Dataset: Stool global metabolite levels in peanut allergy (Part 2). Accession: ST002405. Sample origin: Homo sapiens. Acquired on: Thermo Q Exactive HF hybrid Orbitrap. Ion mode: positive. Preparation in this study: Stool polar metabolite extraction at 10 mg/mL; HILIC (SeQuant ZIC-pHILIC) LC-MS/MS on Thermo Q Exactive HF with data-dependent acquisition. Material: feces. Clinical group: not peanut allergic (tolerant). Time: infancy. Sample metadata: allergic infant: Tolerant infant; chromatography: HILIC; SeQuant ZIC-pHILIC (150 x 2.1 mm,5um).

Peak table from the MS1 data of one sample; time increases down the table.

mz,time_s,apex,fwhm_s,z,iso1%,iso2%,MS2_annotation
214.1076,646,1.3e6,10,1,7,-,
222.0975,648,1.9e6,13,1,2,-,
297.1193,649,4.2e6,11,1,6,-,
246.1813,652,7.2e6,14,1,3,-,C11H24N3O3+
120.0659,654,1.0e8,13,1,5,-,
102.0555,654,8.4e6,13,1,2,-,
125.0762,654,8.4e6,12,-,-,-,
148.0969,654,6.8e6,23,-,-,-,
74.0608,654,2.5e6,13,-,-,-,
156.0769,659,3.5e7,19,1,5,-,
165.0881,659,2.1e7,17,-,-,-,
110.0717,659,1.7e6,13,-,-,-,
132.0659,659,1.6e6,12,-,-,-,
226.0713,660,1.3e6,10,1,5,-,C10H12NO5+
146.1177,661,4.7e6,5,1,3,-,
231.0977,664,2.7e6,13,1,3,-,C9H15N2O5+
146.0813,665,1.1e7,21,1,3,-,
198.0433,668,1.3e6,16,1,3,3,
90.0556,672,1.5e8,17,1,0,-,
91.0588,672,6.1e6,15,1,9,-,
94.0626,672,4.1e6,14,-,-,-,
161.0924,672,1.5e6,15,1,4,-,
129.0662,673,2.5e6,11,1,3,-,
248.1120,673,1.1e6,11,1,9,-,C10H18NO6+
248.1134,674,1.3e6,10,1,8,-,C10H18NO6+
217.1296,676,7.3e7,16,1,7,-,
148.0604,676,4.2e7,14,1,4,-,
88.0399,676,1.1e6,10,-,-,-,
215.0699,680,2.2e6,12,1,4,11,
313.1128,680,1.4e6,12,1,14,-,
313.1151,680,1.2e6,14,1,16,-,
244.2026,680,9.4e5,22,1,14,-,
244.2011,680,9.3e5,25,1,14,-,
172.0606,681,1.9e6,12,1,6,-,
274.1404,681,1.1e6,18,1,10,-,C11H20N3O5+
274.1384,681,1.1e6,17,1,11,-,C11H20N3O5+
190.0710,683,5.0e7,13,1,5,-,
167.0487,685,4.3e6,14,1,2,3,
269.1139,685,9.6e5,12,1,12,-,
126.0222,687,1.5e8,15,1,1,4,
251.0365,687,1.4e7,10,1,2,3,
143.0486,687,1.3e7,15,1,1,2,
148.0041,687,3.3e6,18,-,-,-,
255.0964,687,1.0e6,12,1,15,-,
147.1085,687,8.8e5,14,-,-,-,
147.0765,689,1.9e8,17,1,5,-,
130.0500,689,4.1e7,28,1,3,-,
206.1026,689,1.6e6,14,1,12,-,C8H16NO5+
171.1495,689,9.9e5,25,-,-,-,
171.0767,689,8.6e5,26,1,5,-,
189.1235,690,1.5e8,17,1,8,-,
146.0926,690,3.3e7,15,1,2,-,
226.0711,690,1.1e6,13,1,11,-,
147.1088,692,9.2e5,9,-,-,-,
225.1233,693,3.7e7,15,1,4,-,C11H17N2O3+
148.0967,693,2.2e7,13,1,4,-,
144.1020,696,3.3e7,26,1,5,-,
190.1188,696,2.2e7,15,1,3,2,
146.1180,699,9.9e5,6,-,-,-,
90.0920,699,9.4e5,18,-,-,-,
202.0710,699,9.0e5,15,-,-,-,
175.0715,700,3.0e7,13,1,4,-,
132.1021,700,9.8e6,20,1,3,-,
150.0761,702,4.8e6,13,1,3,-,
133.0611,702,2.3e6,12,1,4,-,
132.0771,702,2.3e6,13,1,4,-,
117.0662,702,1.4e6,13,-,-,-,
161.0924,702,1.1e6,11,-,-,-,
175.1078,703,1.8e7,11,1,3,-,
84.0451,703,9.1e6,17,1,2,-,
148.0278,703,1.3e6,9,1,6,-,
148.0605,705,2.8e8,15,1,6,1,
102.0555,705,5.9e6,12,1,2,-,
248.1130,705,4.0e6,10,1,5,-,
154.0744,705,3.2e6,12,-,-,-,
134.0814,706,3.3e6,12,-,-,-,
162.0764,706,9.5e5,28,-,-,-,
148.0280,709,1.2e6,10,-,-,-,
176.0556,710,5.4e6,12,1,3,-,
118.0632,712,1.4e6,10,1,7,-,
118.1095,712,1.4e6,6,-,-,-,
104.0711,713,2.5e7,15,1,2,-,
87.0447,713,2.0e6,12,-,-,-,
434.1883,714,3.2e6,25,1,15,6,
86.0607,714,1.8e6,12,1,2,-,
118.0866,716,2.9e8,18,1,6,-,C5H12NO2+
101.0602,716,3.0e7,15,1,3,-,
100.0762,716,2.0e7,17,1,3,-,
118.0638,718,1.2e6,14,1,7,-,
118.1104,719,9.4e5,9,1,10,-,
134.0449,721,2.8e7,14,1,2,-,
230.1864,724,1.2e8,21,1,12,-,
260.1241,724,8.4e6,10,1,4,1,C10H18N3O5+
187.1808,724,1.7e6,16,1,6,-,C10H23N2O+
88.0399,724,1.1e6,16,-,-,-,
76.0400,725,8.7e6,13,1,1,-,
255.1338,727,2.7e6,10,1,8,-,C12H19N2O4+
106.0503,728,2.5e7,14,1,2,-,
180.1020,728,2.6e6,18,1,6,-,
110.0574,728,9.9e5,10,-,-,-,
